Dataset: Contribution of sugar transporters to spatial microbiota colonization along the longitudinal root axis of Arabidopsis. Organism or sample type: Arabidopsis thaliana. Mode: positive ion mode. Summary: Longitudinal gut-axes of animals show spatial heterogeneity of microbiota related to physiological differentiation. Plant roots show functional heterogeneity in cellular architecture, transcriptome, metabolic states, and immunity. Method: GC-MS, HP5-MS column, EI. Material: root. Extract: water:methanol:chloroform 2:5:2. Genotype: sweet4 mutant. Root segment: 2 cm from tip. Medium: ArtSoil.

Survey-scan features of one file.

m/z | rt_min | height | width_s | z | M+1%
232.1 | 11.32 | 4.5e3 | 2 | - | -
161.0 | 11.32 | 1.4e3 | 2 | - | -
216.1 | 11.33 | 9.8e3 | 2 | - | -
143.0 | 11.33 | 9.7e3 | 2 | - | -
246.1 | 11.33 | 9.6e3 | 2 | - | -
172.1 | 11.33 | 8.1e3 | 2 | - | -
133.0 | 11.33 | 7.6e3 | 2 | - | -
146.1 | 11.33 | 5.1e3 | 2 | - | -
214.1 | 11.33 | 3.4e3 | 2 | - | -
114.0 | 11.33 | 2.5e3 | 2 | - | -
68.0 | 11.33 | 2.1e3 | 2 | - | -
102.0 | 11.33 | 2.0e3 | 2 | - | -
218.0 | 11.33 | 1.5e3 | 2 | - | -
200.0 | 11.33 | 1.4e3 | 2 | - | -
100.0 | 11.33 | 1.0e4 | 2 | - | -
142.0 | 11.33 | 6.8e3 | 2 | - | -
144.2 | 11.33 | 3.8e3 | 2 | - | -
247.1 | 11.33 | 2.9e3 | 2 | - | -
217.0 | 11.33 | 2.8e3 | 2 | - | -
144.9 | 11.33 | 2.8e3 | 2 | - | -
221.0 | 11.33 | 1.9e3 | 2 | 1 | 26
112.0 | 11.33 | 1.7e3 | 2 | - | -
88.0 | 11.33 | 1.4e3 | 2 | - | -
299.0 | 11.36 | 2.9e3 | 2 | 1 | 25
144.0 | 11.38 | 4.1e3 | 2 | - | -
381.1 | 11.38 | 1.3e3 | 2 | 1 | 31
252.0 | 11.38 | 2.4e3 | 2 | - | -
145.0 | 11.38 | 1.7e3 | 3 | - | -
139.1 | 11.39 | 1.1e4 | 2 | 1 | 17
109.1 | 11.39 | 9.2e3 | 2 | - | -
132.0 | 11.39 | 7.5e3 | 2 | - | -
217.1 | 11.39 | 4.8e3 | 2 | - | -
85.0 | 11.39 | 4.4e3 | 2 | - | -
96.0 | 11.39 | 4.4e3 | 2 | - | -
87.0 | 11.39 | 3.9e3 | 3 | - | -
116.0 | 11.39 | 3.8e3 | 2 | - | -
121.0 | 11.39 | 2.0e3 | 2 | - | -
82.0 | 11.39 | 1.3e3 | 2 | - | -
211.0 | 11.39 | 1.3e3 | 4 | - | -
143.0 | 11.39 | 1.1e4 | 2 | - | -
